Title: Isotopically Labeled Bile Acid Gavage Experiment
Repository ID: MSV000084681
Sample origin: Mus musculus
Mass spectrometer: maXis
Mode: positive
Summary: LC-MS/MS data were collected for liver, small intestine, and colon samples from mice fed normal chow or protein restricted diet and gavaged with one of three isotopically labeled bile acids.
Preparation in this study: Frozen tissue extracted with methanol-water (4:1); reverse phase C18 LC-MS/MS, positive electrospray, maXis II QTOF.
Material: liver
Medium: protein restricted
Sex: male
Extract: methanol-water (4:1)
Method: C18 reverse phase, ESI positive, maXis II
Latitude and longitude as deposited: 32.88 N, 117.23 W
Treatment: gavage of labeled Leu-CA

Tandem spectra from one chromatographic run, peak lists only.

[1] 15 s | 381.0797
masses: [88.023, 112.049, 116.033, 126.022, 134.029, 137.046, 138.023, 138.054, 143.025, 148.058, 155.028, 158.993, 161.029, 163.972, 177.037, 203.052, 204.054, 219.046, 221.061, 231.044, 240.055, 253.057]
heights: [3, 3, 2, 14, 3, 13, 4, 3, 3, 3, 3, 3, 3, 6, 2, 100, 5, 5, 2, 3, 5, 3]

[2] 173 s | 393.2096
masses: [136.062, 137.065, 393.210]
heights: [11, 3, 100]

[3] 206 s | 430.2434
masses: [81.071, 99.043, 102.096, 115.039, 123.116, 159.065, 160.069, 176.090, 216.123, 217.125, 298.199, 430.247]
heights: [6, 14, 6, 22, 12, 61, 6, 5, 100, 11, 7, 17]

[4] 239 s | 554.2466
masses: [148.004, 494.232, 500.211, 502.206, 518.224, 519.226, 536.236, 537.239, 538.228, 540.245, 551.303, 552.240, 554.245]
heights: [1, 2, 5, 1, 13, 3, 39, 10, 4, 1, 1, 3, 100]

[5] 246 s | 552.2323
masses: [148.004, 411.252, 500.238, 516.208, 517.213, 518.222, 518.251, 522.228, 532.175, 534.220, 535.226, 536.250, 537.260, 552.230]
heights: [3, 4, 1, 2, 1, 1, 1, 1, 1, 9, 3, 2, 1, 100]

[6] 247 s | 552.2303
masses: [148.004, 411.250, 412.251, 427.219, 500.245, 516.216, 519.264, 534.223, 535.228, 536.243, 552.231]
heights: [3, 4, 1, 1, 1, 3, 1, 8, 3, 8, 100]

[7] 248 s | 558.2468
masses: [504.218, 522.218, 537.244, 538.242, 540.240, 555.254, 556.247, 558.249]
heights: [2, 2, 2, 2, 4, 6, 5, 100]

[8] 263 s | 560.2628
masses: [242.006, 319.250, 337.252, 338.253, 503.224, 504.214, 506.230, 507.232, 516.185, 522.228, 524.239, 525.245, 526.240, 536.234, 540.230, 552.203, 554.247, 555.252, 556.242, 557.246, 558.238, 560.262]
heights: [1, 1, 2, 1, 1, 1, 4, 2, 2, 1, 5, 1, 1, 1, 1, 1, 7, 3, 1, 4, 5, 100]

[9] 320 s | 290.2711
masses: [84.958, 88.077, 118.085, 122.079, 210.224, 242.248, 243.251, 244.260, 246.221, 290.271]
heights: [6, 47, 9, 5, 6, 100, 28, 6, 6, 50]

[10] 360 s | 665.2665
masses: [105.069, 107.084, 109.100, 119.086, 129.054, 131.086, 133.101, 143.085, 147.116, 175.150, 188.094, 197.117, 203.180, 220.038, 268.058, 283.018, 286.070, 286.989, 305.000, 361.276, 362.277, 665.261]
heights: [4, 3, 3, 4, 4, 3, 4, 3, 6, 5, 10, 3, 5, 16, 9, 9, 7, 21, 5, 100, 25, 6]

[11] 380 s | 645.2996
masses: [104.108, 109.101, 123.083, 146.982, 184.074, 188.095, 220.035, 240.099, 250.048, 283.019, 284.035, 286.070, 313.273, 339.291, 340.292, 341.300, 363.287, 459.249, 499.175, 518.323, 531.247, 645.295]
heights: [7, 5, 4, 13, 5, 5, 8, 5, 5, 45, 5, 5, 7, 100, 27, 7, 10, 16, 6, 18, 5, 6]

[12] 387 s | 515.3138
masses: [86.097, 104.107, 105.111, 146.982, 162.948, 184.074, 313.275, 314.278, 415.223, 459.249, 460.252, 461.256, 478.330, 479.331, 515.309]
heights: [6, 38, 1, 22, 1, 3, 25, 4, 3, 100, 12, 1, 4, 1, 1]

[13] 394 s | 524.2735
masses: [86.097, 104.107, 124.936, 125.000, 167.980, 184.074, 185.077, 185.990, 186.080, 234.995, 258.111, 339.290, 340.291, 463.220, 464.223, 481.228, 483.245, 504.343, 522.355, 524.273]
heights: [3, 14, 2, 5, 9, 100, 4, 2, 1, 1, 1, 5, 1, 28, 5, 2, 3, 4, 20, 15]

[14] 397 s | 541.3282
masses: [86.097, 104.107, 105.110, 146.982, 164.991, 176.992, 184.074, 339.290, 340.295, 441.237, 475.212, 485.264, 486.267, 504.348, 505.351, 511.784]
heights: [4, 37, 2, 18, 1, 1, 12, 17, 4, 3, 1, 100, 16, 3, 1, 1]

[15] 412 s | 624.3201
masses: [176.992, 203.052, 265.008, 283.019, 284.026, 341.306, 342.309, 357.056, 393.971, 415.973, 443.254, 444.257, 455.989, 461.263, 475.999, 477.989, 540.007, 541.008, 558.019, 605.305, 622.029, 624.321]
heights: [5, 5, 11, 25, 2, 24, 5, 3, 2, 2, 20, 4, 2, 10, 3, 4, 12, 2, 4, 2, 100, 10]

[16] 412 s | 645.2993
masses: [122.060, 170.079, 184.073, 188.093, 216.981, 220.038, 234.999, 286.990, 287.993, 288.996, 305.000, 341.306, 342.310, 465.235, 466.240, 467.240, 483.249, 542.326, 543.319, 560.337, 561.336, 645.299]
heights: [3, 2, 3, 6, 2, 2, 2, 48, 8, 2, 4, 32, 8, 100, 24, 3, 2, 7, 2, 11, 5, 31]

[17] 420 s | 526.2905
masses: [88.038, 104.107, 124.938, 155.010, 167.981, 184.073, 185.073, 185.992, 214.992, 216.987, 234.993, 237.147, 341.306, 342.310, 354.306, 465.236, 466.239, 467.244, 483.243, 484.241, 524.376, 526.288]
heights: [2, 8, 6, 5, 28, 65, 5, 7, 2, 2, 4, 2, 29, 6, 4, 100, 17, 4, 7, 3, 9, 48]

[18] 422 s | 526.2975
masses: [86.097, 104.107, 125.000, 184.074, 185.077, 258.111, 341.306, 342.309, 506.361, 507.365, 524.371]
heights: [3, 21, 4, 100, 6, 3, 6, 1, 6, 2, 23]

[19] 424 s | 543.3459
masses: [86.097, 104.107, 105.112, 146.981, 176.993, 184.073, 200.954, 341.307, 342.309, 443.254, 487.280, 488.283, 506.366]
heights: [2, 39, 2, 16, 2, 2, 1, 15, 1, 3, 100, 19, 2]

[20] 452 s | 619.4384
masses: [125.992, 184.076, 245.937, 289.943, 290.926, 331.950, 349.962, 351.957, 353.957, 393.968, 395.966, 413.978, 415.973, 455.987, 457.981, 475.996, 477.990, 496.001, 540.008, 541.013, 558.017, 619.438]
heights: [5, 5, 3, 6, 6, 6, 4, 4, 3, 12, 4, 6, 10, 11, 4, 14, 18, 3, 66, 6, 19, 100]

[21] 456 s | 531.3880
masses: [123.041, 200.950, 202.939, 531.389]
heights: [9, 10, 5, 100]

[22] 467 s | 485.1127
masses: [197.085, 485.114]
heights: [4, 100]

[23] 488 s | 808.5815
masses: [86.098, 128.954, 146.982, 184.075, 185.078, 197.080, 208.001, 226.952, 237.114, 603.538, 604.545, 623.501, 625.515, 626.516, 626.574, 627.535, 749.510, 750.516, 751.525, 752.523, 806.570, 808.582]
heights: [5, 3, 43, 100, 10, 4, 3, 5, 3, 17, 8, 6, 30, 21, 3, 8, 24, 15, 8, 3, 5, 44]

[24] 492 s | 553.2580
masses: [128.954, 163.074, 181.084, 218.926, 225.075, 226.952, 235.126, 419.185, 550.618, 553.257]
heights: [14, 7, 6, 5, 5, 5, 5, 14, 7, 100]

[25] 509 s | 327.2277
masses: [84.093, 93.070, 94.074, 95.087, 97.064, 107.087, 108.087, 110.106, 111.082, 121.100, 122.104, 135.109, 139.113, 149.134, 150.138, 163.075, 167.141, 183.071, 197.080, 284.293, 327.227]
heights: [6, 6, 10, 10, 6, 19, 6, 6, 8, 8, 6, 8, 8, 7, 7, 8, 6, 6, 6, 9, 100]

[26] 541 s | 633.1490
masses: [90.976, 123.043, 153.052, 158.963, 181.084, 184.887, 200.953, 223.064, 226.881, 226.953, 237.111, 269.004, 285.015, 287.014, 301.058, 355.073, 356.071, 357.065, 358.070, 361.025, 373.098, 633.148]
heights: [1, 1, 1, 4, 1, 1, 1, 2, 1, 6, 1, 1, 1, 1, 1, 1, 1, 2, 1, 1, 1, 100]

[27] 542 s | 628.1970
masses: [90.977, 149.043, 158.965, 200.952, 216.924, 218.919, 223.062, 225.045, 226.951, 266.993, 281.052, 285.011, 299.062, 300.061, 341.028, 355.071, 356.071, 357.072, 359.027, 360.026, 371.100, 625.349]
heights: [11, 16, 26, 11, 26, 13, 34, 24, 31, 17, 17, 33, 30, 14, 9, 100, 27, 21, 17, 17, 12, 10]

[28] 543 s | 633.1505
masses: [90.976, 128.956, 158.967, 184.890, 193.084, 211.096, 223.065, 225.045, 226.873, 226.951, 253.104, 285.007, 295.142, 355.071, 357.064, 631.392, 631.475, 633.149]
heights: [5, 3, 14, 4, 4, 3, 5, 3, 3, 23, 4, 3, 3, 3, 4, 4, 4, 100]

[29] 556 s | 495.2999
masses: [80.947, 90.977, 125.000, 149.055, 158.963, 184.071, 184.889, 185.891, 219.106, 226.951, 242.848, 249.149, 252.875, 367.181, 435.262, 493.225, 495.300]
heights: [5, 24, 5, 3, 17, 5, 12, 3, 3, 11, 3, 3, 6, 3, 3, 7, 100]

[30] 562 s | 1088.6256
masses: [124.074, 152.070, 158.963, 220.038, 226.952, 250.046, 350.141, 466.133, 623.503, 624.507, 625.508, 626.507, 782.556, 808.584, 842.531, 843.542, 844.539, 873.533, 890.563, 891.548, 1054.614, 1088.616]
heights: [3, 4, 7, 7, 20, 7, 3, 5, 100, 50, 17, 3, 4, 4, 16, 9, 4, 4, 5, 3, 3, 3]

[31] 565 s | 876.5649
masses: [146.985, 188.092, 200.953, 216.922, 220.040, 226.951, 237.219, 304.078, 336.930, 573.487, 574.491, 575.484, 625.523, 626.520, 749.502, 750.504, 751.518, 808.585, 809.585, 810.591, 840.538, 876.561]
heights: [10, 6, 15, 4, 6, 27, 5, 5, 9, 100, 46, 8, 8, 5, 15, 6, 6, 34, 18, 8, 6, 6]

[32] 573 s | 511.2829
masses: [90.977, 142.939, 144.937, 158.964, 160.950, 197.084, 226.949, 237.110, 242.846, 256.262, 267.123, 283.263, 284.268, 311.150, 509.260]
heights: [9, 100, 4, 5, 3, 3, 3, 3, 4, 10, 2, 14, 3, 2, 4]

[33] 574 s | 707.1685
masses: [90.976, 123.042, 124.048, 142.941, 158.965, 164.920, 174.950, 184.071, 200.955, 216.924, 218.923, 222.878, 224.878, 226.952, 227.949, 232.914, 237.102, 252.879, 294.939, 310.835, 362.924, 707.166]
heights: [8, 11, 6, 10, 14, 56, 6, 10, 34, 8, 7, 7, 9, 28, 10, 11, 6, 7, 6, 8, 6, 100]

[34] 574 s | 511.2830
masses: [90.979, 123.043, 128.954, 132.986, 142.939, 144.937, 158.966, 160.955, 184.887, 197.080, 237.109, 256.266, 257.267, 283.263, 284.266, 311.294, 509.237]
heights: [2, 2, 2, 1, 100, 3, 4, 2, 3, 2, 3, 12, 1, 11, 2, 2, 2]

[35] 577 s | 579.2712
masses: [90.976, 142.938, 164.921, 166.918, 184.890, 216.924, 226.953, 249.917, 252.876, 310.842, 577.392, 577.436]
heights: [5, 23, 100, 10, 13, 5, 4, 5, 5, 4, 4, 5]

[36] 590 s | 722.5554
masses: [123.041, 158.966, 181.085, 184.073, 200.953, 216.922, 226.950, 310.927, 336.925, 354.894, 685.440, 719.473, 722.553]
heights: [1, 2, 1, 3, 2, 1, 3, 1, 1, 1, 1, 1, 100]

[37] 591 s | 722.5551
masses: [90.977, 132.987, 151.073, 158.968, 174.955, 177.090, 181.083, 184.073, 200.953, 216.925, 226.952, 268.968, 310.928, 320.856, 352.891, 388.846, 416.324, 530.794, 541.479, 685.437, 686.435, 722.554]
heights: [5, 5, 5, 8, 6, 5, 5, 18, 18, 7, 42, 5, 12, 5, 5, 5, 7, 6, 5, 16, 5, 100]

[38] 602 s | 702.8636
masses: [90.978, 123.046, 137.058, 158.965, 165.050, 184.073, 193.080, 195.103, 200.953, 216.923, 221.114, 226.952, 227.955, 291.905, 294.942, 336.931, 342.862, 355.067, 362.922, 430.917, 497.279, 671.383]
heights: [7, 3, 4, 19, 3, 3, 3, 3, 8, 8, 3, 100, 7, 3, 4, 3, 3, 3, 14, 4, 2, 4]

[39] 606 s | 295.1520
masses: [90.978, 158.964, 159.964, 179.065, 182.893, 184.887, 221.119, 226.951, 235.095, 237.109, 238.114, 293.131, 295.151]
heights: [100, 32, 5, 16, 5, 7, 11, 11, 12, 21, 8, 11, 10]

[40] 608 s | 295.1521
masses: [90.977, 123.039, 158.964, 179.069, 179.103, 226.954, 237.111, 295.149]
heights: [100, 5, 22, 13, 8, 8, 27, 10]

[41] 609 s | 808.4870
masses: [146.981, 167.980, 184.073, 185.078, 185.990, 200.954, 216.922, 226.951, 301.212, 336.928, 373.213, 415.226, 480.245, 487.222, 488.228, 552.245, 603.534, 625.517, 749.511, 765.442, 805.556, 808.486]
heights: [6, 8, 54, 7, 5, 3, 3, 5, 3, 2, 4, 2, 3, 6, 2, 9, 3, 5, 5, 2, 3, 100]

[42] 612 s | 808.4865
masses: [146.982, 167.979, 184.074, 185.076, 185.988, 200.954, 216.921, 226.951, 301.213, 336.930, 373.213, 480.246, 487.225, 552.244, 553.248, 625.511, 626.514, 749.505, 765.451, 805.559, 806.562, 808.485]
heights: [4, 5, 51, 4, 4, 3, 2, 4, 3, 2, 8, 4, 8, 8, 2, 3, 3, 3, 2, 3, 2, 100]

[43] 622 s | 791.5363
masses: [121.101, 158.966, 164.010, 184.075, 200.950, 216.926, 226.953, 265.255, 339.292, 354.280, 385.276, 615.497, 616.503, 625.510, 646.491, 647.494, 649.519, 650.522, 651.523, 745.471, 788.506, 791.526]
heights: [4, 4, 6, 8, 4, 4, 13, 3, 6, 5, 4, 16, 4, 3, 4, 9, 100, 32, 12, 4, 9, 5]

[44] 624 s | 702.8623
masses: [90.976, 123.040, 158.964, 200.952, 216.925, 218.925, 226.951, 227.955, 235.093, 293.105, 294.935, 362.927, 430.915, 483.227, 645.371, 646.367, 671.382, 672.385, 673.393, 685.388, 686.401, 700.550]
heights: [9, 3, 16, 4, 4, 3, 100, 3, 3, 3, 7, 15, 8, 6, 8, 5, 53, 17, 4, 3, 4, 3]

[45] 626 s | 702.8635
masses: [90.978, 123.043, 158.964, 197.077, 198.960, 200.952, 216.920, 218.923, 226.952, 227.954, 237.109, 251.124, 267.121, 269.137, 291.881, 362.927, 430.913, 497.294, 671.380, 672.375, 699.471, 699.555]
heights: [3, 4, 26, 3, 2, 6, 4, 3, 100, 5, 2, 2, 3, 4, 3, 17, 7, 2, 8, 4, 2, 3]

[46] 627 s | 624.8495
masses: [80.948, 90.978, 137.057, 158.964, 181.085, 195.100, 200.953, 216.923, 218.921, 226.951, 352.894, 393.971, 420.884, 455.992, 475.995, 477.991, 478.976, 540.005, 540.995, 558.013, 622.030, 623.029]
heights: [2, 8, 4, 16, 3, 3, 10, 25, 12, 45, 4, 3, 4, 3, 5, 4, 3, 13, 3, 3, 100, 23]

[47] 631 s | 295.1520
masses: [90.977, 123.040, 158.965, 161.020, 179.066, 181.083, 223.093, 226.951, 235.095, 237.111, 238.113, 293.138, 295.149]
heights: [100, 7, 22, 4, 19, 4, 6, 7, 6, 33, 4, 17, 11]

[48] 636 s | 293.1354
masses: [90.977, 158.964, 179.070, 195.098, 226.951, 235.091, 236.099, 237.108, 291.156, 293.132]
heights: [100, 45, 22, 5, 5, 14, 6, 15, 5, 7]

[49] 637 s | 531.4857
masses: [90.977, 123.042, 125.101, 132.988, 151.072, 158.964, 190.924, 191.031, 192.924, 200.952, 209.079, 211.098, 213.008, 216.921, 226.952, 256.962, 529.383, 531.484]
heights: [8, 4, 2, 3, 2, 12, 8, 3, 2, 29, 3, 2, 2, 2, 8, 2, 3, 100]

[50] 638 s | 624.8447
masses: [80.948, 90.976, 158.964, 162.998, 177.089, 181.086, 193.084, 195.098, 200.952, 216.922, 218.920, 226.952, 227.955, 352.895, 393.970, 455.987, 477.996, 540.009, 541.007, 558.020, 622.028, 623.035]
heights: [3, 11, 27, 3, 3, 3, 3, 4, 15, 30, 11, 39, 3, 8, 6, 3, 7, 9, 4, 4, 100, 14]

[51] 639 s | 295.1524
masses: [90.977, 123.042, 158.964, 179.066, 226.952, 235.092, 237.109, 293.137, 295.151]
heights: [100, 7, 42, 22, 5, 9, 26, 11, 8]

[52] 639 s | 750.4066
masses: [90.976, 123.040, 147.003, 158.963, 184.075, 197.079, 200.952, 216.923, 218.921, 226.952, 342.874, 344.870, 352.898, 354.891, 410.855, 420.886, 693.351, 709.380, 710.384, 711.379, 712.384, 713.387]
heights: [2, 1, 1, 2, 2, 1, 3, 14, 5, 15, 1, 1, 4, 1, 2, 1, 2, 100, 50, 54, 20, 3]

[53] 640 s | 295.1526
masses: [90.977, 123.042, 158.965, 179.068, 195.099, 226.951, 235.099, 235.132, 237.111, 293.137, 295.149]
heights: [100, 7, 24, 10, 4, 11, 6, 4, 12, 6, 5]

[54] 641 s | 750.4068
masses: [90.976, 132.986, 158.964, 184.078, 197.079, 200.956, 206.895, 216.922, 218.921, 226.951, 344.864, 352.899, 362.927, 410.856, 412.853, 693.343, 694.352, 709.380, 710.384, 711.380, 712.385, 713.387]
heights: [2, 2, 4, 2, 2, 2, 2, 16, 5, 22, 2, 4, 1, 1, 2, 3, 2, 100, 53, 60, 21, 3]

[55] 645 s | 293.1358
masses: [90.977, 123.042, 158.965, 179.069, 180.076, 235.094, 237.109, 291.155, 293.135]
heights: [100, 5, 40, 27, 6, 5, 12, 7, 5]

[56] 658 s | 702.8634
masses: [90.978, 123.042, 132.988, 158.963, 159.964, 179.066, 190.923, 200.952, 209.076, 211.094, 216.923, 226.952, 227.956, 232.912, 237.112, 242.941, 267.121, 294.943, 362.926, 430.909, 437.192, 699.635]
heights: [3, 2, 4, 25, 2, 2, 1, 7, 1, 2, 6, 100, 6, 2, 2, 1, 1, 5, 16, 4, 2, 2]

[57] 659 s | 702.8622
masses: [90.977, 158.964, 177.090, 179.068, 200.955, 206.899, 209.078, 216.924, 218.925, 226.952, 227.953, 237.113, 269.136, 294.937, 295.154, 362.927, 410.863, 430.913, 437.188, 671.380, 699.512, 700.603]
heights: [11, 21, 2, 2, 5, 2, 2, 4, 2, 100, 4, 1, 2, 3, 2, 20, 1, 4, 1, 1, 1, 2]

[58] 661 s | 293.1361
masses: [90.977, 158.023, 158.964, 179.069, 195.098, 226.950, 235.093, 235.136, 237.110, 291.155, 293.137]
heights: [100, 4, 34, 6, 6, 9, 6, 4, 16, 8, 6]

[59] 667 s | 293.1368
masses: [90.977, 158.964, 179.066, 226.949, 235.103, 235.133, 237.109, 238.109, 291.120, 293.138]
heights: [100, 37, 12, 13, 4, 4, 13, 4, 5, 5]

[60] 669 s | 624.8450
masses: [90.976, 137.060, 158.965, 193.080, 200.951, 209.075, 216.923, 218.919, 226.951, 237.108, 284.911, 294.942, 352.895, 354.890, 455.988, 475.993, 477.986, 540.002, 558.026, 621.397, 622.029, 623.031]
heights: [8, 3, 30, 3, 15, 4, 39, 19, 62, 3, 3, 3, 6, 3, 4, 3, 6, 7, 5, 3, 100, 13]

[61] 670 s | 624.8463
masses: [90.976, 123.041, 158.964, 175.034, 179.069, 200.952, 216.923, 218.921, 223.095, 226.951, 237.109, 293.128, 336.925, 340.358, 352.897, 455.987, 475.994, 477.977, 540.009, 621.432, 622.028, 623.029]
heights: [15, 3, 26, 3, 2, 16, 44, 11, 4, 62, 3, 3, 4, 4, 7, 3, 3, 3, 9, 2, 100, 18]

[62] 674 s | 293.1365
masses: [90.977, 123.078, 158.964, 163.072, 179.066, 221.115, 226.949, 235.095, 237.108, 238.113, 274.207, 293.140]
heights: [100, 4, 33, 4, 21, 5, 8, 6, 6, 4, 4, 10]

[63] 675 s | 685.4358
masses: [685.436]
heights: [100]
